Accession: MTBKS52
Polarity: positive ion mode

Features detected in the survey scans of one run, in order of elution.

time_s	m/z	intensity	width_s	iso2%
499	228.199	1.3e1	5	-
501	114.970	1.1e1	6	-
503	100.510	1.4e1	8	-
504	258.898	1.3e1	6	-
504	112.959	1.2e1	4	-
505	154.991	1.9e1	6	-
506	184.985	1.3e1	6	-
507	143.963	1.4e1	6	-
507	115.961	1.3e1	5	-
508	112.956	1.6e1	4	-
510	141.960	4.6e1	7	-
513	171.996	1.6e1	10	-
513	159.964	1.5e1	15	-
515	154.989	1.9e1	5	-
516	130.969	5.1e1	7	-
516	184.986	1.4e1	5	-
516	113.018	1.2e1	3	-
518	112.958	1.3e1	4	-
519	110.019	2.6e1	16	-
520	110.017	2.2e1	9	-
521	265.103	2.6e1	6	-
521	115.967	2.2e1	11	-
523	141.962	3.9e1	3	-
526	159.967	1.7e1	8	-
527	158.003	1.4e1	3	-
528	184.990	1.6e1	4	-
528	141.960	4.8e1	23	-
528	154.989	2.0e1	7	-
529	169.977	1.4e1	7	-
530	241.886	1.8e1	4	-
532	241.890	1.4e1	4	-
533	111.983	2.5e1	23	-
533	145.930	1.3e1	6	-
534	114.974	1.4e1	4	-
536	112.016	4.4e1	34	-
536	186.957	3.7e1	5	-
537	110.018	2.6e1	9	-
537	115.965	2.3e1	13	-
537	139.991	1.8e1	5	-
538	154.994	1.7e1	15	-
538	143.960	1.5e1	9	-
539	182.983	1.2e1	5	-
540	143.963	1.2e1	8	-
541	128.952	5.2e1	70	-
541	111.519	1.7e1	8	-
543	130.966	5.0e1	27	-
543	241.886	1.3e1	4	-
543	110.016	2.2e1	4	-
545	141.965	4.5e1	9	-
545	267.122	4.1e1	6	-
545	419.226	4.1e1	7	-
545	466.226	3.7e1	3	-
545	796.339	1.8e1	7	-
546	184.986	1.9e1	4	-
546	404.205	3.8e1	6	-
546	425.139	1.9e1	4	-
546	321.032	1.2e1	3	-
547	121.065	4.9e1	9	-
547	474.249	4.1e1	7	-
547	145.933	1.3e1	12	-
547	795.329	3.7e1	4	-
547	466.222	3.3e1	6	-
548	486.097	2.5e1	8	-
548	488.263	1.3e1	6	-
550	434.235	1.6e1	6	-
550	143.966	1.5e1	6	-
551	169.977	1.6e1	7	-
551	411.163	1.5e1	5	-
551	425.136	2.2e1	4	-
551	489.111	1.4e1	3	-
554	169.983	1.6e1	2	-
556	100.508	2.3e1	20	-
558	114.972	1.4e1	6	-
558	140.996	1.2e1	4	-
558	111.519	1.7e1	20	-
559	154.990	1.7e1	3	-
560	184.987	1.7e1	8	-
560	387.176	1.5e1	4	-
561	241.884	1.9e1	7	-
561	171.992	1.4e1	13	-
562	111.982	2.5e1	6	-
562	141.962	4.8e1	33	-
563	115.964	2.1e1	18	-
563	169.978	1.7e1	6	-
563	158.001	1.6e1	3	-
563	184.984	1.3e1	5	-
564	139.989	2.2e1	13	-
565	113.966	5.2e1	4	-
568	100.507	2.5e1	13	-
568	154.991	1.5e1	5	-
569	169.983	1.7e1	5	-
571	130.967	3.9e1	5	-
571	186.959	4.3e1	21	-
571	184.987	1.7e1	5	-
571	169.977	1.4e1	4	-
571	158.005	1.4e1	5	-
572	110.018	3.2e1	37	-
572	115.966	1.8e1	14	-
575	111.521	1.4e1	8	-
575	140.994	1.3e1	4	-
577	130.967	4.6e1	13	-
578	111.984	2.9e1	5	-
579	186.962	5.0e1	4	-
579	139.990	2.6e1	7	-
579	115.963	2.2e1	8	-
579	114.971	1.2e1	5	-
581	275.199	1.3e1	3	-
582	110.020	2.0e1	4	-
583	186.957	3.5e1	3	-
585	1179.125	2.4e1	7	-
585	1179.887	2.3e1	8	-
585	943.696	2.3e1	8	-
585	112.956	1.8e1	9	-
585	333.200	1.3e1	3	-
585	141.961	4.0e1	7	-
586	953.091	2.2e1	8	-
586	1191.373	2.4e1	8	-
586	944.301	2.2e1	5	-
586	943.482	1.7e1	4	-
587	953.485	3.1e1	7	-
587	1191.131	1.7e1	6	-
587	944.097	1.7e1	8	-
587	1180.373	1.4e1	4	-
587	954.876	1.2e1	6	-
587	115.965	2.0e1	18	-
587	943.891	1.8e1	8	-
587	947.496	1.5e1	6	-
587	143.958	1.3e1	5	-
588	186.961	4.5e1	10	-
588	953.686	1.9e1	8	-
588	953.288	2.7e1	7	-
588	1180.136	1.5e1	3	-
589	1179.374	3.1e1	9	-
589	1191.107	2.2e1	6	-
589	169.977	1.4e1	5	-
589	1183.132	1.4e1	6	-
590	110.018	2.9e1	19	-
592	184.984	1.8e1	7	-
593	183.084	1.7e1	8	-
593	183.080	1.4e1	6	-
594	112.957	1.4e1	4	-
594	169.980	1.4e1	4	-
595	113.015	1.4e1	5	-
595	141.964	4.3e1	9	-
599	158.004	1.2e1	7	-
600	184.986	1.5e1	4	-
600	241.882	1.4e1	12	-
602	186.960	3.8e1	5	-
602	111.983	2.0e1	11	-
602	158.008	1.4e1	6	-
603	130.968	4.2e1	18	-
604	460.267	5.1e1	9	-
604	446.254	2.6e1	7	-
604	140.995	1.3e1	8	-
604	112.958	1.2e1	9	-
605	318.300	1.8e1	2	-
605	117.964	1.2e1	3	-
606	415.210	3.6e1	7	-
606	157.999	1.2e1	4	-
607	141.960	5.5e1	8	-
608	130.967	4.9e1	36	-
608	437.187	1.8e1	4	-
609	128.949	3.2e1	4	-
609	184.990	2.0e1	4	-
610	141.963	4.0e1	4	-
612	154.990	1.7e1	5	-
612	110.018	3.4e1	51	-
613	1032.526	1.4e1	6	-
613	360.315	3.8e1	6	-
613	115.968	2.7e1	6	-
614	338.236	1.8e1	4	-
615	111.985	1.9e1	5	-
615	184.982	1.8e1	3	-
616	360.310	4.2e1	11	-
616	261.220	5.4e1	8	-
616	113.015	1.6e1	8	-
617	186.957	3.6e1	7	-
617	346.294	3.6e1	11	-
617	515.321	2.6e1	8	-
617	139.986	2.6e1	3	-
617	141.961	4.2e1	15	-
617	368.147	3.6e1	6	-
617	677.365	2.9e1	4	-
617	569.237	2.0e1	7	-
617	704.329	1.8e1	6	-
617	361.310	1.3e1	4	-
617	570.225	1.2e1	3	-
618	335.253	4.9e1	7	-
618	705.327	2.5e1	5	-
618	169.980	1.2e1	4	-
619	335.263	4.5e1	5	-
619	184.988	1.4e1	4	-
619	366.145	4.5e1	7	-
620	346.289	3.0e1	3	-
620	677.379	3.0e1	6	-
620	367.643	2.4e1	4	-
620	336.259	1.3e1	8	-
621	381.263	4.5e1	9	-
621	404.333	2.5e1	12	-
621	701.353	3.0e1	5	-
621	705.332	2.2e1	5	-
621	366.643	1.6e1	7	-
621	262.225	1.3e1	4	-
621	733.300	1.2e1	3	-
622	571.241	2.2e1	7	-
622	404.339	2.0e1	7	-
622	143.958	2.0e1	4	-
622	695.409	3.3e1	5	-
622	660.371	3.3e1	4	-
624	186.959	3.4e1	7	-
624	241.884	1.7e1	9	-
625	139.989	3.7e1	29	-
626	143.962	1.9e1	5	-
627	492.274	4.7e1	8	-
627	516.307	1.2e1	6	-
628	540.306	3.3e1	3	-
628	522.261	1.1e1	4	-
629	128.952	4.0e1	29	-
629	241.885	1.6e1	4	-
629	493.270	1.5e1	7	-
630	412.206	2.7e1	8	-
630	143.958	1.7e1	6	-
630	182.978	1.3e1	5	-
631	141.961	4.4e1	6	-
632	452.234	2.3e1	8	-
632	1209.869	1.2e1	9	-
633	497.313	3.0e1	4	-
633	705.331	1.3e1	2	-
634	154.991	1.4e1	6	-
634	704.328	1.3e1	3	-
634	695.401	3.6e1	7	-
634	368.142	2.4e1	7	-
634	571.229	1.5e1	6	-
635	659.363	2.4e1	6	-
635	515.315	2.2e1	8	-
635	243.209	1.9e1	3	-
636	648.205	1.4e1	4	-
636	169.983	1.2e1	4	-
636	355.274	1.3e1	8	-
637	595.285	3.9e1	9	-
637	241.887	1.5e1	3	-
638	577.275	2.4e1	6	-
638	112.517	1.5e1	10	-
640	143.963	2.5e1	6	-
640	184.988	1.6e1	4	-
641	304.300	1.7e1	5	-
641	617.264	2.7e1	7	-
642	540.303	2.7e1	5	-
643	452.239	2.5e1	5	-
643	113.013	1.6e1	9	-
643	478.275	1.3e1	4	-
643	115.967	2.8e1	12	-
643	158.000	1.3e1	6	-
644	169.980	1.4e1	6	-
645	130.971	3.6e1	3	-
645	412.210	1.3e1	3	-
646	520.327	4.9e1	6	-
646	275.204	2.0e1	7	-
646	143.960	2.6e1	10	-
647	184.985	2.0e1	8	-
647	140.998	1.5e1	7	-
647	158.004	1.2e1	4	-
648	186.961	4.1e1	7	-
648	111.520	2.4e1	20	-
649	113.016	1.4e1	11	-
652	154.987	2.0e1	4	-
652	112.962	1.2e1	6	-
652	113.964	4.9e1	26	-
653	128.953	3.8e1	31	-
654	186.959	4.5e1	4	-
657	139.987	3.3e1	8	-
657	111.521	2.2e1	12	-
657	128.949	2.8e1	4	-
657	130.968	2.7e1	24	-
659	143.961	2.6e1	12	-
659	351.139	1.2e1	4	-
659	348.133	1.8e1	2	-
659	595.282	1.6e1	5	-
662	141.963	5.4e1	9	-
662	278.222	6.1e1	4	-
662	337.176	2.4e1	6	-
662	430.886	1.3e1	2	-
663	169.977	1.3e1	6	-
663	158.002	1.5e1	7	-
664	702.367	1.2e1	3	-
664	360.246	1.4e1	4	-
666	111.517	2.4e1	6	-
666	113.964	4.8e1	15	-
666	259.208	1.3e1	4	-
667	701.362	2.0e1	7	-
667	281.082	1.3e1	3	-
667	141.960	3.2e1	4	-
668	561.175	3.2e1	8	-
668	528.233	4.1e1	4	-
668	115.968	2.2e1	3	-
668	1010.519	1.9e1	4	-
668	469.125	1.9e1	9	-
669	469.235	4.6e1	10	-
669	559.170	3.3e1	6	-
669	982.028	1.6e1	4	-
669	1009.502	2.7e1	7	-
669	1309.061	1.8e1	5	-
669	307.187	1.6e1	2	-
669	562.179	1.3e1	4	-
670	335.245	3.1e1	6	-
670	1309.392	1.2e1	4	-
671	469.228	5.5e1	4	-
671	558.165	4.9e1	7	-
671	1308.712	1.2e1	3	-
671	982.531	4.7e1	4	-
671	528.240	3.5e1	4	-
671	184.987	1.7e1	9	-
671	507.257	1.2e1	4	-
672	500.272	3.6e1	3	-
672	128.955	2.5e1	5	-
672	281.089	1.5e1	5	-
672	494.328	1.4e1	4	-
672	156.989	1.2e1	6	-
674	186.960	3.4e1	7	-
674	1015.041	3.9e1	3	-
674	1014.303	1.5e1	3	-
674	112.518	1.5e1	3	-
675	1353.056	4.2e1	5	-
675	1353.405	3.0e1	3	-
675	115.965	2.2e1	8	-
675	1359.737	2.0e1	6	-
675	1360.050	1.9e1	5	-
675	1019.557	1.6e1	3	-
675	1028.513	1.6e1	4	-
675	1023.040	1.3e1	3	-
675	997.606	1.2e1	3	-
675	1032.502	1.2e1	4	-
675	1352.726	3.8e1	5	-
675	240.101	2.0e1	7	-
675	1357.736	2.0e1	5	-
675	1014.281	1.5e1	4	-
675	1360.403	1.4e1	5	-
675	1015.533	1.4e1	4	-
676	1014.544	2.8e1	6	-
676	543.320	2.5e1	5	-
676	140.992	1.6e1	5	-
676	547.279	1.3e1	2	-
676	113.014	1.3e1	2	-
676	1014.790	3.9e1	6	-
676	240.105	2.2e1	5	-
676	1015.284	2.1e1	2	-
676	143.958	2.0e1	3	-
677	601.259	5.8e1	3	-
677	288.633	1.3e1	4	-
677	1032.242	1.2e1	6	-
677	633.203	5.2e1	9	-
677	502.314	1.2e1	7	-
678	412.208	3.4e1	5	-
678	111.520	2.5e1	20	-
678	111.980	1.4e1	8	-
678	333.236	1.5e1	4	-
678	453.243	1.3e1	4	-
678	278.622	1.3e1	5	-
679	633.193	5.6e1	4	-
679	596.309	2.7e1	6	-
679	156.993	1.5e1	7	-
679	243.212	1.4e1	5	-
680	532.347	4.3e1	6	-
680	336.259	1.7e1	4	-
680	261.223	6.0e1	5	-
680	354.268	5.5e1	7	-
680	569.235	1.4e1	4	-
680	505.219	1.1e1	4	-
681	128.951	2.9e1	3	-
681	561.269	5.8e1	8	-
681	701.370	2.2e1	3	-
681	560.378	1.6e1	6	-
681	117.957	1.5e1	4	-
681	100.010	1.2e1	6	-
682	636.194	2.0e1	4	-
682	602.267	1.9e1	7	-
682	544.271	1.6e1	9	-
682	112.515	1.4e1	7	-
682	113.965	4.6e1	86	-
682	482.326	2.5e1	2	-
683	158.004	1.2e1	7	-
683	115.966	2.4e1	10	-
684	158.963	5.8e1	76	-
685	143.962	2.6e1	12	-
686	139.989	3.9e1	9	-
686	182.974	2.2e1	10	-
688	528.234	3.0e1	9	-
688	259.207	2.9e1	7	-
688	984.558	2.5e1	3	-
688	130.969	2.2e1	5	-
689	500.274	2.5e1	6	-
689	561.182	3.2e1	8	-
689	471.144	2.9e1	3	-
689	560.171	2.3e1	4	-
690	334.244	3.0e1	9	-
690	489.258	4.6e1	7	-
690	559.179	2.3e1	5	-
690	558.161	2.1e1	8	-
690	1011.516	2.0e1	7	-
691	505.245	4.3e1	5	-
